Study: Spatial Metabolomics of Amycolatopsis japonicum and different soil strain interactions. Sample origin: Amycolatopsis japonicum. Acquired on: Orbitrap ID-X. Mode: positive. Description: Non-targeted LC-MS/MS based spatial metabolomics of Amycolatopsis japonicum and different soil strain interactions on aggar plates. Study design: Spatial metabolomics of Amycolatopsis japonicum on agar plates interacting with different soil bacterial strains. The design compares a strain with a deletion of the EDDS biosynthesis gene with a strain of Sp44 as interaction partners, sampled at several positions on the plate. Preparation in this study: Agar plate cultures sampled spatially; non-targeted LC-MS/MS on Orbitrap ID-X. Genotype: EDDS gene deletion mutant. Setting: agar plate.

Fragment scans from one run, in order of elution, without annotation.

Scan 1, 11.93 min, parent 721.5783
mass/charge  Abund
397.2817  100
347.2949  5
397.2204  4

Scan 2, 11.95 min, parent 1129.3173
mass/charge  Abund
355.0692  100
299.0619  88
359.0277  65
221.0845  64
239.0950  53
149.0449  51
429.0880  49
225.0431  47
356.0698  44
281.0516  40
285.0099  32
430.0893  30
300.0626  29
360.0279  26

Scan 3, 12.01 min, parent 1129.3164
mass/charge  Abund
355.0695  100
299.0617  93
221.0841  84
149.0445  77
225.0427  66
356.0702  65
359.0283  64
239.0946  62
357.0675  56
300.0628  49
430.0892  46
429.0893  44
360.0286  44
281.0513  40

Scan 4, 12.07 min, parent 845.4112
mass/charge  Abund
669.2713  100
688.2866  98
655.2561  62
674.2717  58
458.1377  34
628.2684  31
517.1487  30
845.4137  29
687.2792  21
827.4014  21
516.1398  20
637.2485  19
614.2546  15
656.2625  15

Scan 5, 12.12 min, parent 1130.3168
mass/charge  Abund
355.0694  100
299.0619  81
221.0844  79
149.0447  63
359.0279  63
239.0948  57
565.5655  50
225.0429  48
429.0881  47
356.0700  44
310.3105  42
281.0511  39
285.0098  39
282.2792  39

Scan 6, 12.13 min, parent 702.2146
mass/charge  Abund
89.0608  100
133.0879  67
355.0761  50
359.0346  32
503.3152  28
299.0674  25
223.0675  18
177.1151  15
285.0148  15
429.0967  15
371.1077  15
87.0452  11
91.0585  9
167.0582  8

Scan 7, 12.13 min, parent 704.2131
mass/charge  Abund
89.0608  100
357.0744  73
133.0879  57
355.0761  56
356.0768  35
223.0675  32
361.0327  31
431.0951  29
285.0152  27
359.0345  24
91.0585  24
299.0678  24
373.1050  23
301.0654  18

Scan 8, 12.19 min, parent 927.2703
mass/charge  Abund
356.0707  100
355.0701  94
357.0688  74
359.0283  61
285.0104  51
299.0623  48
358.0690  43
360.0286  41
286.0110  37
361.0268  36
431.0881  31
223.0636  27
149.0446  27
371.1010  27

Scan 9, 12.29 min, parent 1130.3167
mass/charge  Abund
355.0697  100
299.0622  85
221.0847  74
149.0449  65
239.0954  60
359.0284  59
225.0431  55
429.0889  49
356.0705  45
281.0518  39
357.0676  34
285.0103  34
300.0631  27
360.0288  26

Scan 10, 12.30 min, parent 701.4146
mass/charge  Abund
445.1817  100
701.4244  72
373.1611  50
345.1659  30
89.0607  15
633.4619  14
405.1866  12
105.0013  9
133.0874  8
230.1526  7
492.9720  7
102.8524  6
414.1639  6
626.4924  6

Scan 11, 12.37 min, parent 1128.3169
mass/charge  Abund
355.0702  100
299.0627  75
221.0850  59
359.0288  58
429.0898  57
239.0956  43
149.0451  39
225.0436  36
281.0523  35
285.0106  28
341.0184  22
415.0378  18
344.9769  16
167.0557  15

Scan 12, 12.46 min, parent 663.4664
mass/charge  Abund
663.4707  100
495.2706  42
439.2076  20
551.3342  20
607.3969  11
383.1438  7
327.0806  2
89.0601  2

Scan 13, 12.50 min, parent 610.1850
mass/charge  Abund
355.0698  100
285.0102  28
299.0622  25
221.0847  25
239.0953  22
149.0449  16
91.0573  14
281.0516  12
282.2796  11
268.9786  11
310.3109  10
418.9953  7
167.0556  6
415.0370  6

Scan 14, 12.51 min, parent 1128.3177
mass/charge  Abund
355.0698  100
299.0623  78
359.0284  63
429.0891  59
221.0847  58
239.0953  43
149.0449  43
225.0433  38
281.0520  36
285.0104  29
341.0182  21
344.9764  16
415.0369  16
167.0556  14

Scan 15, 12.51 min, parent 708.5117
mass/charge  Abund
495.2746  100
708.5071  73
89.0608  62
551.3385  58
607.4020  44
439.2109  37
663.4654  37
133.0879  35
327.2068  14
117.0927  12
383.1473  10
177.1152  8
87.0450  7
85.1018  5

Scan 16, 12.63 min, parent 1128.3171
mass/charge  Abund
355.0696  100
299.0620  80
359.0281  62
221.0845  61
239.0951  50
149.0448  49
429.0886  48
356.0703  44
225.0430  42
281.0517  35
430.0895  32
300.0629  27
285.0101  27
360.0284  25

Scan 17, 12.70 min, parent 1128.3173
mass/charge  Abund
355.0692  100
299.0618  79
221.0844  67
359.0277  62
239.0949  54
149.0448  53
429.0881  49
356.0700  47
225.0430  44
281.0515  39
285.0099  32
430.0887  29
300.0629  27
360.0280  25

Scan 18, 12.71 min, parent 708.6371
mass/charge  Abund
495.2752  100
89.0609  78
551.3395  57
133.0880  43
607.4028  42
439.2121  39
663.4665  32
117.0928  19
327.2075  17
383.1469  11
177.1152  10
87.0452  9
195.1257  5
239.1519  4

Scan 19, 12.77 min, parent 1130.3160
mass/charge  Abund
355.0696  100
299.0620  76
221.0846  71
359.0281  60
149.0449  60
239.0951  56
225.0432  48
429.0888  46
356.0705  44
281.0518  43
357.0674  37
285.0101  31
300.0628  28
360.0286  26

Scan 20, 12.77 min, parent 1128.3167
mass/charge  Abund
355.0700  100
299.0624  72
359.0286  60
221.0848  60
429.0894  57
239.0954  43
149.0449  41
225.0433  38
281.0520  35
285.0103  28
341.0184  19
415.0376  17
167.0556  16
344.9767  14

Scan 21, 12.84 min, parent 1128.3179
mass/charge  Abund
355.0698  100
299.0622  72
221.0848  63
359.0283  57
239.0952  48
429.0888  47
149.0449  47
356.0706  46
225.0432  43
281.0519  33
430.0898  30
285.0102  30
300.0630  25
360.0288  23

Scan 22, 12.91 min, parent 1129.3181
mass/charge  Abund
355.0693  100
299.0619  81
221.0846  77
149.0449  68
356.0700  59
359.0278  56
239.0951  56
225.0431  51
357.0673  50
300.0628  46
430.0885  40
360.0280  39
281.0516  38
429.0877  37

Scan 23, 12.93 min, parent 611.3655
mass/charge  Abund
499.2390  100
443.1767  43
555.3018  27
387.1139  15
611.3646  6

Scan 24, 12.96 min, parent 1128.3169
mass/charge  Abund
355.0697  100
299.0622  76
429.0889  60
359.0284  59
221.0846  54
239.0952  44
149.0448  42
225.0431  36
281.0518  35
285.0102  27
341.0180  20
415.0372  18
167.0555  15
344.9763  15

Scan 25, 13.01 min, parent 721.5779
mass/charge  Abund
397.2816  100
347.2985  7

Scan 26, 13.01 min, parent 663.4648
mass/charge  Abund
663.4703  100
495.2707  31
551.3344  15
439.2076  15
607.3962  7
383.1438  6
631.4077  2
408.2017  2
89.0600  2
409.2090  2
376.1788  1
495.3455  1

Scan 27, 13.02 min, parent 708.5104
mass/charge  Abund
495.2744  100
708.5070  87
551.3391  58
607.4020  49
89.0608  41
663.4650  37
439.2113  37
133.0879  24
383.1483  10
327.2066  9
117.0926  8
177.1142  4

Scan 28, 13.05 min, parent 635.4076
mass/charge  Abund
635.4094  100
345.1602  93
377.1869  52
407.1978  48
317.1657  41
337.1190  35
375.1708  30
348.1838  26
393.1820  21
277.0980  16
307.1089  13
347.1757  12
603.3808  12
322.0953  11

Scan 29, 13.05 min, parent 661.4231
mass/charge  Abund
661.4282  100
89.0601  88
407.2007  59
337.1210  48
348.1866  43
345.1622  40
375.1740  39
133.0868  39
629.3999  35
317.1673  29
393.1856  23
277.0998  21
377.1887  16
90.0638  15

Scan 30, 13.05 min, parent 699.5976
mass/charge  Abund
105.0019  100
429.3114  14
97.1024  11
85.1022  9
83.0865  7
89.0067  6
111.1184  5

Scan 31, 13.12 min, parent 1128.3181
mass/charge  Abund
355.0697  100
299.0621  81
221.0846  66
359.0282  64
149.0448  57
429.0889  55
356.0703  52
239.0952  51
225.0431  47
281.0516  39
430.0895  32
285.0100  31
360.0286  27
300.0629  27

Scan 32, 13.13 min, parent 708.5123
mass/charge  Abund
495.2751  100
551.3392  60
607.4028  47
663.4662  36
439.2118  36
383.1479  9

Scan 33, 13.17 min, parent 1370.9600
mass/charge  Abund
663.4538  100
495.2661  82
607.3915  63
551.3289  63
439.2035  22
708.5121  17
383.1409  6

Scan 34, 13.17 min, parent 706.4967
mass/charge  Abund
495.2748  100
551.3387  57
607.4022  42
439.2114  37
663.4650  29
383.1475  10

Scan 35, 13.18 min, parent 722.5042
mass/charge  Abund
398.2851  100
397.2819  86
89.0608  74
327.2068  53
133.0880  51
495.2756  16
607.4039  11
177.1151  9
551.3373  8
347.2957  6
239.1527  6
663.4612  6
439.2047  4
283.1790  4

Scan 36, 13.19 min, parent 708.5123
mass/charge  Abund
495.2750  100
551.3390  60
607.4026  50
663.4660  39
439.2115  36
383.1479  9

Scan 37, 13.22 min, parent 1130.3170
mass/charge  Abund
355.0701  100
299.0624  81
221.0850  71
149.0449  68
359.0288  59
239.0954  58
225.0434  51
429.0896  46
356.0708  42
281.0521  38
357.0683  35
285.0105  33
431.0883  29
300.0635  28

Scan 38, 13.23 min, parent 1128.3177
mass/charge  Abund
355.0695  100
299.0620  72
359.0281  62
429.0884  58
221.0845  57
239.0950  46
149.0448  45
225.0431  37
281.0516  35
285.0102  29
341.0179  21
415.0366  17
167.0555  16
344.9761  14

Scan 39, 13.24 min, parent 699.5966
mass/charge  Abund
105.0019  100
429.3114  13
85.1022  10
97.1025  10
83.0866  7
89.0067  6
111.1185  5
699.5983  5

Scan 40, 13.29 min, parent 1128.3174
mass/charge  Abund
355.0697  100
299.0621  76
359.0283  60
221.0846  58
429.0890  56
239.0952  48
149.0448  41
225.0430  40
281.0518  36
285.0102  29
341.0182  21
415.0368  20
167.0555  17
344.9764  15

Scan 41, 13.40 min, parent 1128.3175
mass/charge  Abund
355.0694  100
299.0619  83
221.0845  69
149.0448  62
359.0280  60
239.0950  58
225.0430  51
429.0882  46
356.0699  40
281.0516  37
357.0674  34
285.0102  32
300.0628  28
431.0869  26

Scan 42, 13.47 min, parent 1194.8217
mass/charge  Abund
563.2271  100
219.1745  92
564.2307  79
732.4173  65
676.3553  56
619.2897  56
675.3505  52
730.2925  49
620.2930  46
731.4135  44
729.2880  39
786.3546  31
163.1116  29
788.4785  26

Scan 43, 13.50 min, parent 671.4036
mass/charge  Abund
375.1699  100
429.1787  49
671.4038  37
407.1961  15
347.1750  12
251.0809  5

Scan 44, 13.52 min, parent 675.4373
mass/charge  Abund
675.4337  100
407.1953  48
337.1172  44
643.4073  36
89.0592  33
375.1691  28
421.2109  25
277.0966  22
348.1815  20
345.1590  20
133.0853  19
389.1845  14
322.0933  14
317.1639  13

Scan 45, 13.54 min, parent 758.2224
mass/charge  Abund
299.0622  100
281.0518  55
359.0284  51
149.0446  39
355.0700  33
415.0369  32
239.0948  25
429.0895  25
221.0845  25
341.0181  22
503.1080  21
225.0431  20
344.9759  18
167.0551  15

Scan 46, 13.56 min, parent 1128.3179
mass/charge  Abund
355.0699  100
299.0623  76
221.0848  66
359.0284  57
149.0449  52
239.0953  50
429.0891  47
356.0705  45
225.0433  44
281.0519  41
285.0104  32
430.0897  30
300.0629  24
360.0288  24

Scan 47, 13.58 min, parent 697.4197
mass/charge  Abund
389.1863  100
443.1942  54
697.4203  46
375.1700  30
421.2131  18
429.1786  14
361.1914  12
407.1958  7
251.0813  6
347.1760  5

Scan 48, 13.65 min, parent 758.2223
mass/charge  Abund
299.0620  100
359.0282  51
281.0518  49
149.0450  42
355.0697  31
415.0367  31
429.0887  30
221.0847  26
503.1068  23
239.0952  21
344.9759  20
341.0177  19
225.0433  18
167.0557  16

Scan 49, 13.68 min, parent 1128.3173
mass/charge  Abund
355.0699  100
299.0622  78
359.0284  64
221.0848  60
429.0892  55
239.0953  46
149.0449  45
225.0432  41
281.0519  37
285.0104  29
341.0185  23
415.0374  16
167.0556  15
344.9765  14

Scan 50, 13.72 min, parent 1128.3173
mass/charge  Abund
355.0695  100
299.0619  80
221.0844  72
149.0447  60
359.0280  57
239.0949  55
225.0429  50
429.0883  48
356.0702  41
281.0516  38
357.0676  33
285.0099  31
430.0893  27
360.0283  26

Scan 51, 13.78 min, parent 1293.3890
mass/charge  Abund
355.0694  100
359.0277  63
285.0097  53
299.0614  46
356.0697  44
429.0885  30
281.0513  25
371.1003  22
341.0173  21
360.0288  21
149.0443  20
268.9783  18
225.0427  14
430.0881  13

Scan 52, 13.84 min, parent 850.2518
mass/charge  Abund
355.0701  100
359.0287  38
285.0106  36
299.0625  36
371.1013  26
429.0894  23
281.0520  16
223.0641  16
341.0186  13
149.0450  12
268.9788  12
445.1211  9
225.0433  8
91.0573  7

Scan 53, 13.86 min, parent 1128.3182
mass/charge  Abund
355.0697  100
299.0622  83
221.0847  70
359.0282  62
149.0450  54
239.0952  52
356.0703  49
429.0886  48
225.0432  46
281.0517  37
285.0101  33
430.0893  32
300.0631  26
360.0288  24

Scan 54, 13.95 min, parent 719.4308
mass/charge  Abund
719.4408  100
89.0608  30
133.0879  16
452.3058  7
90.0640  6
506.3274  5
134.0912  5
259.9040  4
158.8700  4
562.3293  4
242.9281  4

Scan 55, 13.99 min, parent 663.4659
mass/charge  Abund
663.4676  100
359.1784  19
421.2162  12
391.2055  11
331.1837  11
495.2705  10
389.1899  8
337.1212  7
362.2017  6
439.2079  6
551.3340  5
277.0996  5
407.2003  4
607.3967  3
